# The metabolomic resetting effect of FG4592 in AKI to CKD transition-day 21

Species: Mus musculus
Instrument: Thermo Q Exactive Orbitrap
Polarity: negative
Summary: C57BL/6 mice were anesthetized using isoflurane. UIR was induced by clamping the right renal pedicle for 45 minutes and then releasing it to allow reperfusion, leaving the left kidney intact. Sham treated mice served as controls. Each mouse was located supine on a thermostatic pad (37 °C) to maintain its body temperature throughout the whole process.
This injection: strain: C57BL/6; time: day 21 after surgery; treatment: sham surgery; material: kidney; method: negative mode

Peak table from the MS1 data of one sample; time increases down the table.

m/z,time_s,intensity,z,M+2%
247.037,96,2.2e5,-,-
236.077,96,2.1e5,-,-
302.136,96,1.4e5,-,-
142.086,96,8.9e4,-,-
144.065,97,8.8e5,1,-
160.060,97,8.4e5,-,-
122.023,97,6.0e5,-,-
230.126,97,5.9e5,-,-
166.017,97,5.6e5,-,-
233.150,97,4.9e5,-,-
137.034,97,3.8e5,-,-
188.103,97,3.4e5,-,-
335.146,97,3.3e5,-,-
369.198,97,3.0e5,-,-
155.058,97,2.6e5,-,-
189.057,97,2.6e5,-,-
189.087,97,2.1e5,-,-
188.056,97,2.1e5,-,-
347.216,97,2.1e5,-,-
209.080,97,1.7e5,-,-
252.120,97,1.5e5,-,-
245.125,97,1.1e5,-,-
268.104,97,8.5e4,-,-
214.033,97,7.4e4,-,-
88.002,97,6.7e4,-,-
287.166,97,4.6e4,-,-
220.082,99,7.0e5,-,-
187.108,99,6.6e5,-,-
185.021,99,6.4e5,-,-
239.077,99,6.0e5,-,-
91.002,99,4.0e5,-,-
255.988,99,3.8e5,-,-
362.158,99,3.8e5,-,-
147.065,99,3.6e5,-,-
323.029,99,3.5e5,-,-
225.099,99,2.5e5,-,-
146.081,99,2.4e5,-,-
378.122,99,2.2e5,-,-
187.019,99,2.1e5,-,-
222.098,99,2.0e5,-,-
139.050,99,1.9e5,-,-
253.093,99,1.9e5,-,-
366.188,99,1.8e5,-,-
153.029,99,1.7e5,-,-
257.983,99,1.6e5,-,-
227.103,99,1.6e5,-,-
210.098,99,1.3e5,-,-
138.018,99,1.3e5,-,-
296.099,99,1.3e5,-,-
98.023,99,1.2e5,-,-
173.128,99,1.2e5,-,-
335.158,99,1.1e5,-,-
355.072,99,1.1e5,-,-
349.125,99,1.1e5,-,-
223.046,99,1.0e5,-,-
100.039,99,1.0e5,-,-
238.996,99,8.9e4,-,-
132.029,99,7.4e4,-,-
211.997,99,7.1e4,-,-
147.048,99,6.7e4,-,-
295.104,99,5.5e4,-,-
258.057,100,8.3e5,-,-
288.121,100,6.1e5,-,-
133.049,100,5.0e5,-,-
147.029,100,4.3e5,-,-
159.076,100,4.2e5,-,-
192.033,100,3.4e5,-,-
287.085,100,3.2e5,-,-
387.115,100,3.0e5,-,-
258.075,100,2.0e5,-,-
294.954,100,1.5e5,-,-
590.195,100,1.4e5,-,-
96.959,100,1.1e5,-,-
115.002,100,1.1e5,-,-
286.105,100,8.4e4,-,-
198.032,100,4.5e4,-,-
226.966,102,6.7e5,1,14
214.108,102,4.2e5,-,-
120.011,102,3.2e5,-,-
382.101,102,2.8e5,-,-
187.119,102,2.7e5,-,-
305.147,102,2.6e5,-,-
169.061,102,2.3e5,-,-
299.099,102,2.0e5,-,-
171.946,102,1.8e5,-,-
132.065,102,1.4e5,-,-
230.997,102,1.4e5,-,-
228.065,102,1.1e5,-,-
184.074,102,9.8e4,-,-
136.039,102,8.6e4,-,-
287.137,102,8.3e4,-,-
226.108,103,5.3e5,-,-
124.039,103,3.4e5,-,-
549.168,103,2.4e5,-,-
183.077,103,2.3e5,-,-
366.141,103,2.3e5,-,-
234.098,103,2.0e5,-,-
242.940,103,1.2e5,-,-
155.081,103,8.7e4,-,-
144.029,103,6.9e4,-,-
